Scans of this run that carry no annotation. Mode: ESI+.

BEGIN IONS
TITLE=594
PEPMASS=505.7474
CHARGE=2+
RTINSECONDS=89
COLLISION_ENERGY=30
72.081 7
84.045 21
126.055 49
128.071 7
138.055 100
144.066 20
168.066 29
186.076 27
200.140 11
204.087 74
239.103 21
328.150 7
343.197 9
604.330 34
605.332 7
789.399 25
790.404 10
807.409 13
END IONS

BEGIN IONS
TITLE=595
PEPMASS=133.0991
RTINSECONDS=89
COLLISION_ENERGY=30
68.492 11
68.495 6
70.074 12
86.097 23
87.100 100
97.426 5
END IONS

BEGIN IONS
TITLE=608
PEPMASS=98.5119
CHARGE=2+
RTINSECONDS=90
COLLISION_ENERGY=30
53.039 12
55.055 14
57.034 9
57.935 7
69.034 42
70.066 38
71.050 16
72.938 12
79.054 22
81.070 100
87.004 9
90.948 5
95.683 4
97.010 5
98.512 5
113.964 8
116.995 13
131.974 7
END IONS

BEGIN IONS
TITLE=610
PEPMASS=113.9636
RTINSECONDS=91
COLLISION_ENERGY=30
52.149 51
56.437 43
58.129 53
68.983 88
68.986 80
72.234 62
77.964 49
97.425 100
END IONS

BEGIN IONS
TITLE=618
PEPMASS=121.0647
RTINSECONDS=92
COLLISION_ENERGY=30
50.848 92
55.487 77
65.873 86
80.932 100
END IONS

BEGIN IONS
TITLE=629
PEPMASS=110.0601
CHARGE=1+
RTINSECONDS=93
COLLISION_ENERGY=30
83.171 100
97.423 93
107.928 74
END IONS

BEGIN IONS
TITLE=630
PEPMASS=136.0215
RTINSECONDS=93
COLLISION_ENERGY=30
69.292 95
85.980 30
106.796 31
119.653 34
122.362 28
136.022 100
END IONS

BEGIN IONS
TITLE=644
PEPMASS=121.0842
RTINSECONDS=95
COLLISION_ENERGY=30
55.785 84
58.424 83
70.600 100
93.564 94
94.281 97
95.458 95
102.254 98
106.804 88
END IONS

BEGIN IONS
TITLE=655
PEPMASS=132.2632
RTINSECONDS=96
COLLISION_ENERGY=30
53.957 4
68.301 4
70.713 5
78.204 5
81.284 4
84.333 5
86.097 100
96.080 5
97.427 6
122.686 4
END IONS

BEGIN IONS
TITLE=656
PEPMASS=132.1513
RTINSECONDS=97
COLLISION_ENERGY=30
59.318 4
67.405 4
79.286 4
84.821 5
86.097 100
116.361 6
123.516 4
127.131 4
END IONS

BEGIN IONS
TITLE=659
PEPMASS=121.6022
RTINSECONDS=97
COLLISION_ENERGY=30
57.528 24
64.176 23
68.764 100
97.425 54
END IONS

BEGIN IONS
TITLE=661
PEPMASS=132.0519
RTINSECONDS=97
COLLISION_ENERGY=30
63.058 5
75.527 5
86.097 100
89.293 5
93.353 5
END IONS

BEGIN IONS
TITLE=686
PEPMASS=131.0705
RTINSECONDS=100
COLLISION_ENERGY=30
70.599 5
80.709 5
86.097 100
102.835 5
103.076 5
104.016 5
112.540 4
END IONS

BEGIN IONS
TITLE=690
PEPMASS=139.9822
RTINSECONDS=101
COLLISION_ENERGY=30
63.949 17
116.966 100
139.982 63
END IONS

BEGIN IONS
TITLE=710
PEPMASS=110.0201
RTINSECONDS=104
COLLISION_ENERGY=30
51.332 87
53.884 100
93.326 94
END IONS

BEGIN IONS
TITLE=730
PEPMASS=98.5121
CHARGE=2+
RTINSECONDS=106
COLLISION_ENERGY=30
53.039 7
55.055 12
56.943 11
57.935 8
70.066 16
71.050 8
72.938 22
79.055 25
81.070 100
87.004 37
88.005 5
90.948 11
96.010 11
98.512 7
113.964 21
115.964 9
116.995 11
131.974 16
END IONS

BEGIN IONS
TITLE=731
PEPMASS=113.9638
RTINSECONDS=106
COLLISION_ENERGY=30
54.274 48
56.100 46
57.215 49
69.325 100
69.329 43
77.761 46
END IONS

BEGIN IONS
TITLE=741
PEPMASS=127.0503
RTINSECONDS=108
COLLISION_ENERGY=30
51.964 100
83.712 94
94.675 100
104.408 89
121.843 96
END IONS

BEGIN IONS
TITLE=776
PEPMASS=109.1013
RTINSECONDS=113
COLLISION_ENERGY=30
56.432 100
70.670 91
94.389 90
END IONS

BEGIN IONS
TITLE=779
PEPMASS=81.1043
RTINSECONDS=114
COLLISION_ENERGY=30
53.039 10
56.965 5
63.007 2
65.994 3
79.055 30
81.104 100
END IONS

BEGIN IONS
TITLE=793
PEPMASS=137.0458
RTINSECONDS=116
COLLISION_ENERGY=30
54.829 20
67.587 18
68.513 100
85.414 18
97.423 34
105.762 18
118.061 22
133.057 18
137.046 44
END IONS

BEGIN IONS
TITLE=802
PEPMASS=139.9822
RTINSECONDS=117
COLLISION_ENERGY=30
68.956 39
68.960 45
116.966 100
139.982 60
END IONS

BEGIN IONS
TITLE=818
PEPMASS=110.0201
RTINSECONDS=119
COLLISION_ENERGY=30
50.032 60
69.623 100
81.296 48
83.587 54
95.296 57
97.426 65
END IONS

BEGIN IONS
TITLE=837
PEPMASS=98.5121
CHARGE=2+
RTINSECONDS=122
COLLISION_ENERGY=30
53.039 9
55.055 12
56.050 9
56.943 13
57.935 18
70.066 10
71.050 9
72.938 29
79.055 25
81.070 100
87.004 35
88.004 9
90.948 9
98.512 8
113.964 19
116.966 8
116.995 11
131.974 8
END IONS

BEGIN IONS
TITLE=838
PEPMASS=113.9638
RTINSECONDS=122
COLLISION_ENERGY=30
50.216 73
59.033 75
65.376 71
70.471 100
72.824 77
101.247 75
END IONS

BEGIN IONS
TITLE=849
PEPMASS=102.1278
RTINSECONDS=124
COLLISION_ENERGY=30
51.981 94
59.695 100
59.829 90
60.022 94
END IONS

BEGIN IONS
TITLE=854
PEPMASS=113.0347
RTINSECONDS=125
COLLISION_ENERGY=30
57.689 80
61.585 83
75.800 90
77.436 86
77.441 97
105.524 100
END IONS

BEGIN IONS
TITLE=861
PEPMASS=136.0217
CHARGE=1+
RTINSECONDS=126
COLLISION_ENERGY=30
68.582 89
94.699 34
97.424 66
114.930 32
136.022 100
END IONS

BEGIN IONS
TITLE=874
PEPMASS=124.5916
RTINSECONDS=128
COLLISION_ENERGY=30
66.091 70
70.588 100
98.901 86
END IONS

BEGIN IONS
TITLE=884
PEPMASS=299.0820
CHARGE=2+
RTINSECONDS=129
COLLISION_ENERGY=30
97.028 11
136.062 100
END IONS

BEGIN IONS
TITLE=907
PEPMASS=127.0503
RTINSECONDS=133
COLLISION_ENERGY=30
68.968 100
74.520 36
79.974 33
97.423 54
END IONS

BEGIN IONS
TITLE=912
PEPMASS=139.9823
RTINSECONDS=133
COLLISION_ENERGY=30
53.232 24
63.418 26
64.555 26
69.796 26
69.907 23
74.166 26
91.255 22
95.554 22
97.428 23
98.744 27
116.966 100
139.982 65
END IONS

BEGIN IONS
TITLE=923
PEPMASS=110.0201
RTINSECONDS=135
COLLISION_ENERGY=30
51.439 82
78.574 84
88.911 85
98.217 100
101.072 94
END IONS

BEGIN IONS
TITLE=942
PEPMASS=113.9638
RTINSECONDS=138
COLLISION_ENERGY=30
60.666 88
70.472 94
84.785 86
98.371 100
END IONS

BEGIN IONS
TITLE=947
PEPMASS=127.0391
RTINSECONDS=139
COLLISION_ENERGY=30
70.367 100
75.793 88
81.415 66
87.367 70
102.203 73
109.201 69
109.974 68
118.670 73
END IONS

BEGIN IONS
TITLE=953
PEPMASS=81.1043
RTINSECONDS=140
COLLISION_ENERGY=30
53.039 16
56.965 5
65.994 4
66.047 2
79.055 50
81.104 100
END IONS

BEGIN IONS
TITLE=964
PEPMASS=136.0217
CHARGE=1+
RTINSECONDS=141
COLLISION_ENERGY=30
135.579 39
136.022 100
END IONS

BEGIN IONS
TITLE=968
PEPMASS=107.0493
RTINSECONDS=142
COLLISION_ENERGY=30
53.823 96
54.814 81
71.200 91
77.679 94
78.102 100
END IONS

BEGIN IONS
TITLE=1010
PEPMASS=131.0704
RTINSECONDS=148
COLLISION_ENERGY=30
56.746 53
58.754 59
66.144 58
69.773 100
73.913 57
86.097 66
99.862 59
END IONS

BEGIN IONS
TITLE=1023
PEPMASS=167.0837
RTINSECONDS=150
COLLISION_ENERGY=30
120.081 16
121.084 100
END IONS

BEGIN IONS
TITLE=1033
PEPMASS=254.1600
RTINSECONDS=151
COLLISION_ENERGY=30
60.045 30
70.066 67
84.081 56
87.044 73
97.065 30
98.984 42
120.081 44
129.995 36
134.060 33
136.076 67
140.034 100
163.966 33
167.090 31
174.022 43
195.113 34
END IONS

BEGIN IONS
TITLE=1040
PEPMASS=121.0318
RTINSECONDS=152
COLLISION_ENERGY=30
51.968 100
86.637 96
91.234 100
97.423 100
108.691 97
END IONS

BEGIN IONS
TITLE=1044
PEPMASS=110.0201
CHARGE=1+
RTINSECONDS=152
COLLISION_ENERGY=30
55.577 43
59.930 35
66.723 47
68.800 100
68.803 81
81.516 39
82.448 40
97.426 82
100.792 45
END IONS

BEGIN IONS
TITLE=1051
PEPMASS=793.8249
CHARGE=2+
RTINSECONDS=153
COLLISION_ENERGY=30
126.055 52
138.055 84
144.066 11
168.066 26
186.076 23
204.087 100
205.090 8
366.141 10
386.204 7
694.325 8
695.338 4
1221.510 15
1222.503 6
1383.557 15
1384.565 9
END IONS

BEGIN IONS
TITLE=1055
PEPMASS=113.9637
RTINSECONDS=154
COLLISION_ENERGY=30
74.542 100
100.874 99
END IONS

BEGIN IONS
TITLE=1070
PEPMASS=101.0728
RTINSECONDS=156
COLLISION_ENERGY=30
59.382 98
84.461 91
87.214 96
88.199 100
98.399 90
END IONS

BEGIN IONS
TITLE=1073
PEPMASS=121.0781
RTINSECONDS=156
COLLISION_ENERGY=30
63.764 26
68.414 100
87.606 25
97.424 65
118.936 25
END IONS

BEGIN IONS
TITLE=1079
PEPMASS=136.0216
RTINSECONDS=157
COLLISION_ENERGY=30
61.887 27
64.380 23
68.398 96
82.670 26
88.185 25
97.423 71
112.118 29
116.427 27
136.022 100
END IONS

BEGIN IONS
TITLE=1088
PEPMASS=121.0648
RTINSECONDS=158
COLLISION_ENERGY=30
53.805 92
117.720 100
END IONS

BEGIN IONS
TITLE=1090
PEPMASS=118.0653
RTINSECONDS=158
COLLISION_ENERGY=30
59.021 100
71.868 99
END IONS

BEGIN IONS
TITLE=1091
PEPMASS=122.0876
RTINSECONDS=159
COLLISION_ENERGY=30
51.228 26
68.387 100
97.424 69
107.451 28
108.432 29
116.685 26
END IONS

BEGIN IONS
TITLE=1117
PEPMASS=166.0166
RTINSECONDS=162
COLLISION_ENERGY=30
120.081 100
END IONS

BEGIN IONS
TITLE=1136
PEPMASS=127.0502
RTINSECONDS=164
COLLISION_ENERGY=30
61.236 32
68.959 100
71.112 31
74.650 33
80.252 37
80.531 31
97.425 80
108.556 38
END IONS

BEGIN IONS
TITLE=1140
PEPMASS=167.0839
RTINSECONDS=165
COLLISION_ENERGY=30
120.081 17
121.084 100
END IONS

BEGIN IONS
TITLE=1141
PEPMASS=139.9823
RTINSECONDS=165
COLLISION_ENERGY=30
72.946 17
87.068 17
116.966 100
139.982 86
END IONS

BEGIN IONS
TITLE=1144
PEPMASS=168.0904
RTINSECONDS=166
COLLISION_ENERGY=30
116.967 5
120.081 100
121.084 25
122.088 67
168.092 4
END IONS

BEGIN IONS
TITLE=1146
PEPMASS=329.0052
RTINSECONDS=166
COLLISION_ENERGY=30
70.066 26
72.081 4
98.984 100
174.992 14
212.103 4
215.139 15
225.123 11
252.998 7
253.118 6
295.129 14
311.132 5
311.171 6
312.155 10
END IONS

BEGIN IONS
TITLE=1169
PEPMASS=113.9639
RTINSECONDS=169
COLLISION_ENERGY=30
52.150 51
53.312 52
69.444 100
97.426 50
END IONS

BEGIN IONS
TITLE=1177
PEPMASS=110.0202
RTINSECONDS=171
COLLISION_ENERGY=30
52.947 89
53.953 81
66.393 100
80.428 90
81.992 86
END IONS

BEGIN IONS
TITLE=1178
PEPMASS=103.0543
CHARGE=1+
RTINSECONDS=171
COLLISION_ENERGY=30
66.747 100
68.683 83
73.262 84
76.724 79
89.041 93
END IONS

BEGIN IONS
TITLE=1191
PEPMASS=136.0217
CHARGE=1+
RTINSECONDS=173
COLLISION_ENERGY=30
52.705 39
55.633 40
58.612 36
60.907 39
65.155 41
89.226 50
97.420 40
99.030 39
102.770 34
116.178 39
136.022 100
END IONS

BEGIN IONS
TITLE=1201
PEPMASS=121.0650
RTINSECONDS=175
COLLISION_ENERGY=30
61.304 96
67.499 100
END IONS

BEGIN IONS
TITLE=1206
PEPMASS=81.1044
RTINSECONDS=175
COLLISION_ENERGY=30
53.039 9
56.966 5
71.075 2
79.055 30
81.104 100
END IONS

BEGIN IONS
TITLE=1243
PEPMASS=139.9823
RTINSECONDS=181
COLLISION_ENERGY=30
55.139 16
62.175 15
80.946 24
91.534 17
92.526 17
99.375 16
116.966 100
123.441 19
139.983 75
END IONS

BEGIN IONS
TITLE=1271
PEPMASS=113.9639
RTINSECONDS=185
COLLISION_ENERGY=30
52.471 48
52.511 51
68.912 69
97.424 100
END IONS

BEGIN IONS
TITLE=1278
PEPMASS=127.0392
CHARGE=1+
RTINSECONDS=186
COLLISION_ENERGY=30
53.069 91
59.444 92
60.604 100
61.595 96
68.394 90
70.603 100
87.407 95
97.090 100
END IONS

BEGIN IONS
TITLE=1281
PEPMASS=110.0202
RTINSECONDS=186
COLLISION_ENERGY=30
52.145 64
54.633 59
69.993 100
82.343 58
85.492 62
86.497 60
88.335 54
END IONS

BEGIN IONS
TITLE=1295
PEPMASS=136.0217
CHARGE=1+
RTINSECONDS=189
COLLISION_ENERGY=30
58.514 29
64.600 31
136.022 100
END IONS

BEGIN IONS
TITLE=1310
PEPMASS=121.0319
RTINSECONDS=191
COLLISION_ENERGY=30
68.471 100
97.423 73
END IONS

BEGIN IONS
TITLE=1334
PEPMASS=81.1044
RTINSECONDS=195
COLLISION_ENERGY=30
53.039 9
56.966 6
65.039 2
65.994 3
79.055 27
81.104 100
END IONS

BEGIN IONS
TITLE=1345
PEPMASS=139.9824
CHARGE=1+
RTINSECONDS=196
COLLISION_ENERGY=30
60.606 12
70.603 15
78.371 11
83.596 13
94.339 13
116.966 100
117.084 13
138.447 11
139.982 49
END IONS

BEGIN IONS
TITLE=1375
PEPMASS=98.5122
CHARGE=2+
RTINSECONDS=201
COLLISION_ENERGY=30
55.055 8
56.943 14
57.034 5
57.935 13
70.066 9
71.050 8
72.938 19
79.055 23
81.070 100
87.004 18
87.285 4
88.005 5
90.948 6
113.964 19
116.995 6
131.974 13
165.392 5
173.214 4
END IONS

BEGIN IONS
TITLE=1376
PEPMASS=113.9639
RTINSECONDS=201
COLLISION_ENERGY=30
50.424 27
68.902 100
72.611 29
76.669 24
94.800 27
97.424 52
END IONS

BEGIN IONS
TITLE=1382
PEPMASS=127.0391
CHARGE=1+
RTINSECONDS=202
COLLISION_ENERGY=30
71.435 100
84.351 81
84.741 90
106.967 84
END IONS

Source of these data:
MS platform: Thermo Scientific Q Exactive Plus
